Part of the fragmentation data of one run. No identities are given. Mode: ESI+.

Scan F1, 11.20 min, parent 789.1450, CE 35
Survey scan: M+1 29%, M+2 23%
+++ (> 40 %): 743.167. ++ (10–40 %): 705.343.

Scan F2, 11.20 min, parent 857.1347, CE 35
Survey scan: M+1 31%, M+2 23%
+++ (> 40 %): 573.446, 574.937. ++ (10–40 %): 676.971, 736.894, 767.159, 811.131. + (≤ 10 %): 472.804, 773.158, 839.215.

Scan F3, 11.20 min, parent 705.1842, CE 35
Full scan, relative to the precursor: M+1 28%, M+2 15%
+++ (> 40 %): 544.224, 545.223. ++ (10–40 %): 543.217.

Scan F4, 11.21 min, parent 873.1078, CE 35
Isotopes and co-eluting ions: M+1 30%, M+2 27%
+++ (> 40 %): 590.873, 786.986, 789.306, 826.988. ++ (10–40 %): 494.174, 535.351, 588.819, 589.662, 668.929, 704.556, 705.501, 710.139, 727.369, 730.211, 787.664, 788.618, 804.549, 821.884. + (≤ 10 %): 618.915, 668.110, 743.422, 805.270.

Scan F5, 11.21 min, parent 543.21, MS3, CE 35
+++ (> 40 %): 381.199.

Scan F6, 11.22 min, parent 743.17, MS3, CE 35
+++ (> 40 %): 272.862, 554.034.

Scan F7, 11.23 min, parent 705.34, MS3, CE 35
+++ (> 40 %): 371.583.

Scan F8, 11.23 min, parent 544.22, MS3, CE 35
+++ (> 40 %): 382.204. ++ (10–40 %): 363.279, 484.083, 485.479.

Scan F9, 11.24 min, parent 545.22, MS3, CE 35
+++ (> 40 %): 382.417, 485.190, 527.491.

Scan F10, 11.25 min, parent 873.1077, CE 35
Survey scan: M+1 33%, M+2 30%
+++ (> 40 %): 590.824, 747.479, 787.154, 789.162, 827.089. ++ (10–40 %): 588.874, 669.513, 692.776, 727.472, 797.745, 829.619, 851.971. + (≤ 10 %): 354.943, 784.669.

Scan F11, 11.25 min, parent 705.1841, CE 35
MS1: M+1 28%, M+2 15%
+++ (> 40 %): 543.221, 544.221, 545.198.

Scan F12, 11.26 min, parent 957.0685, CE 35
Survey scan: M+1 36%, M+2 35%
+++ (> 40 %): 611.511, 674.720, 744.586, 745.315, 817.096, 873.084, 938.859. ++ (10–40 %): 362.949, 452.015, 648.824, 691.900, 729.378. + (≤ 10 %): 463.472, 743.421.

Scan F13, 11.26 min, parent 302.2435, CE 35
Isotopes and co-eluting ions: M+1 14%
+++ (> 40 %): 243.179.

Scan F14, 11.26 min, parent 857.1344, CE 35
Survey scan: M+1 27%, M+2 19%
+++ (> 40 %): 575.098, 688.877, 781.124, 783.116. ++ (10–40 %): 473.981, 549.191, 573.123, 661.451, 663.267, 675.386, 676.959, 737.445. + (≤ 10 %): 501.109, 603.235, 634.953, 646.632, 735.597.

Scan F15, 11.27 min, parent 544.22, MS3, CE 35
+++ (> 40 %): 484.609.

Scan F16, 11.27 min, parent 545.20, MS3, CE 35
+++ (> 40 %): 382.862.

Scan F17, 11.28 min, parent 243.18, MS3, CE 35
+++ (> 40 %): 184.119. ++ (10–40 %): 138.005, 197.106, 215.145. + (≤ 10 %): 156.023.

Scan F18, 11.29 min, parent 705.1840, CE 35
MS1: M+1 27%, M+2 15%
+++ (> 40 %): 544.213, 545.301. ++ (10–40 %): 543.254.

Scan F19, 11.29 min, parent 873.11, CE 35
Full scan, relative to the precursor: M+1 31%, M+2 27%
+++ (> 40 %): 689.202, 826.965. ++ (10–40 %): 691.415, 705.201, 727.103, 763.477, 767.244, 788.047. + (≤ 10 %): 589.818, 591.007, 708.383, 711.407, 713.331, 789.172, 826.158.

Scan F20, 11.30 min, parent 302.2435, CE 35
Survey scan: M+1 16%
+++ (> 40 %): 243.192.

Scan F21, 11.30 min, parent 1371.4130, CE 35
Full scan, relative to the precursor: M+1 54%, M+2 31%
+++ (> 40 %): 683.984, 1087.642. ++ (10–40 %): 1025.500.

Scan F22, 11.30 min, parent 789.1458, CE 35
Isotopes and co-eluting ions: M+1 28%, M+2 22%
+++ (> 40 %): 744.188. ++ (10–40 %): 705.521, 706.331, 743.154.

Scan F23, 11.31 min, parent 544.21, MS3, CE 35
+++ (> 40 %): 382.224.

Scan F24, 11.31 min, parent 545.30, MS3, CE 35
+++ (> 40 %): 485.458.

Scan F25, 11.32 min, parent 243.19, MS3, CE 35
+++ (> 40 %): 184.026. ++ (10–40 %): 138.009, 156.104, 197.162, 215.160.

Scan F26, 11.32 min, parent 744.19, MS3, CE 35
+++ (> 40 %): 461.291, 462.233. ++ (10–40 %): 256.962, 299.080, 419.000, 420.041. + (≤ 10 %): 257.886, 300.004, 358.714, 359.886.

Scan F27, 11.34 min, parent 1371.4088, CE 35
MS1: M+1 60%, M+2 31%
+++ (> 40 %): 933.692. ++ (10–40 %): 540.521.

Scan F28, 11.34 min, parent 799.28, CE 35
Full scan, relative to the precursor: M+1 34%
+++ (> 40 %): 486.941, 504.707, 636.901, 790.033. ++ (10–40 %): 305.796, 325.002.

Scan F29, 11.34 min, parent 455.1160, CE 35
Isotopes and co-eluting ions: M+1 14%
+++ (> 40 %): 293.144. ++ (10–40 %): 291.869.

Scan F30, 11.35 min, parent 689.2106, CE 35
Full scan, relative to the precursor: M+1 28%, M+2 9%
+++ (> 40 %): 527.222. ++ (10–40 %): 528.242.

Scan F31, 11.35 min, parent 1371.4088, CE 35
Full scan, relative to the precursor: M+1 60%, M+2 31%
+++ (> 40 %): 556.664, 933.466, 1313.383, 1335.862. ++ (10–40 %): 837.872.

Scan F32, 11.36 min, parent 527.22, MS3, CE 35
+++ (> 40 %): 365.204, 467.274. ++ (10–40 %): 347.214, 366.281, 407.201, 437.187, 468.248, 509.218. + (≤ 10 %): 305.211, 438.296.

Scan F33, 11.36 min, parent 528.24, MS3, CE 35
+++ (> 40 %): 366.241, 468.189. ++ (10–40 %): 365.186, 408.245, 438.290, 467.254, 510.335. + (≤ 10 %): 305.037, 347.166, 348.176, 407.324, 437.302.

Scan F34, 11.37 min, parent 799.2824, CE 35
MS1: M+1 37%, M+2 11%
+++ (> 40 %): 325.080, 486.758, 637.160, 763.988. ++ (10–40 %): 606.697.

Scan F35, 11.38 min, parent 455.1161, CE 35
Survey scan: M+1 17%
+++ (> 40 %): 293.169. ++ (10–40 %): 323.174.

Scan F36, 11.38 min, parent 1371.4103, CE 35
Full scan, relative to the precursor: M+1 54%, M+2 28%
+++ (> 40 %): 1221.828.

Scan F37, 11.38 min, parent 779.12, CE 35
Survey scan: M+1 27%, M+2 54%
+++ (> 40 %): 705.382.

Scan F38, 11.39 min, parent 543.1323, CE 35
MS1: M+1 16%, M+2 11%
+++ (> 40 %): 381.102. + (≤ 10 %): 363.083.

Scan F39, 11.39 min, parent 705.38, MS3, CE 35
+++ (> 40 %): 543.214.

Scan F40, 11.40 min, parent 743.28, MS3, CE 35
+++ (> 40 %): 461.256. ++ (10–40 %): 257.025, 299.040. + (≤ 10 %): 328.999, 418.777, 563.342.

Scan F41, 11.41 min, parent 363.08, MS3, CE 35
+++ (> 40 %): 240.282.

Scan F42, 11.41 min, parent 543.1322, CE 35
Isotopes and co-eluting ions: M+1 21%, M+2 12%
+++ (> 40 %): 381.096.

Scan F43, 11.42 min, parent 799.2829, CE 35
+++ (> 40 %): 324.336, 505.124, 567.248. ++ (10–40 %): 343.206.

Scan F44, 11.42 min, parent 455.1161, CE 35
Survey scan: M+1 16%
+++ (> 40 %): 292.989. ++ (10–40 %): 356.995.

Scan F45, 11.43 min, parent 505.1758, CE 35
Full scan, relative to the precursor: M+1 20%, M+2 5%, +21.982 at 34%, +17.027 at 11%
+++ (> 40 %): 466.946, 487.038.

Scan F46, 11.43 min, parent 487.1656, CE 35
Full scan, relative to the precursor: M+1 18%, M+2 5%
+++ (> 40 %): 324.818. ++ (10–40 %): 162.829. + (≤ 10 %): 145.155.

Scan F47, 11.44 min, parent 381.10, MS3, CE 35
+++ (> 40 %): 218.085, 334.634. ++ (10–40 %): 209.591.

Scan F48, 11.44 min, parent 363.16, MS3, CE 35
+++ (> 40 %): 138.299, 153.853.

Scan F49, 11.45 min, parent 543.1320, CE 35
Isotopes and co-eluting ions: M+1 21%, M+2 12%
+++ (> 40 %): 381.104.

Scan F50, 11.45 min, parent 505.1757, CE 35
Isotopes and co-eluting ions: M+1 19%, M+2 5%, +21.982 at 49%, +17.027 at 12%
+++ (> 40 %): 486.268, 487.254. ++ (10–40 %): 158.191, 342.330, 375.912.

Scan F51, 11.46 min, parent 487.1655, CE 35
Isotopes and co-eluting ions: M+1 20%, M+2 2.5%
+++ (> 40 %): 324.962. ++ (10–40 %): 162.993. + (≤ 10 %): 152.070, 288.864, 307.014, 450.507.

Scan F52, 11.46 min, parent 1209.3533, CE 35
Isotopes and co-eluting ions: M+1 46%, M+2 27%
+++ (> 40 %): 623.964, 924.267. ++ (10–40 %): 692.070.

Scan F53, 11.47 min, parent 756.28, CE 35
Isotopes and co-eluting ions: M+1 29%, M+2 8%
+++ (> 40 %): 324.780, 486.452, 487.089, 504.798. ++ (10–40 %): 289.115, 342.787, 409.234, 594.288. + (≤ 10 %): 252.222, 280.717, 313.807.

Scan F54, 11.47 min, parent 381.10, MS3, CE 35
+++ (> 40 %): 260.587.

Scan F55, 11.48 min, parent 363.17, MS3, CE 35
+++ (> 40 %): 308.751.

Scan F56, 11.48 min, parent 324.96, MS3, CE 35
+++ (> 40 %): 223.847.

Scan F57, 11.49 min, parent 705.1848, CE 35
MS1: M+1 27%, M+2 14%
+++ (> 40 %): 543.264.

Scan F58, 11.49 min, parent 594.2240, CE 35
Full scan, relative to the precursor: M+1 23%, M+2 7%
+++ (> 40 %): 324.959, 342.947. ++ (10–40 %): 324.359, 342.165, 432.023. + (≤ 10 %): 270.967, 289.058, 306.785, 486.961.

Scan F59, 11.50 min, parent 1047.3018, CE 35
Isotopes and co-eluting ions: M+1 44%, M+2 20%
+++ (> 40 %): 302.262, 987.381. ++ (10–40 %): 414.129, 949.842.

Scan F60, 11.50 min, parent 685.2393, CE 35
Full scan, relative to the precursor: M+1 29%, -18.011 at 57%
+++ (> 40 %): 359.524, 486.090, 527.392.

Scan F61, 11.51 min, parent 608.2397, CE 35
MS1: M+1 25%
+++ (> 40 %): 325.157, 342.825. ++ (10–40 %): 356.734, 450.996, 487.302, 518.941. + (≤ 10 %): 194.955, 270.981, 357.375, 433.181, 444.801, 445.922.

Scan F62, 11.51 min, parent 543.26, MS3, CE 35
+++ (> 40 %): 363.196, 381.004, 520.081.

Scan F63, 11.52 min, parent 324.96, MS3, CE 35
+++ (> 40 %): 162.944, 270.989, 307.159. ++ (10–40 %): 86.585.

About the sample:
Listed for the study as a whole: food metagenome, blank sample
Mass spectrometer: LTQ-FT (Thermo Fisher Scientific)
Sample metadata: food: Tofu; organism: food metagenome
Project: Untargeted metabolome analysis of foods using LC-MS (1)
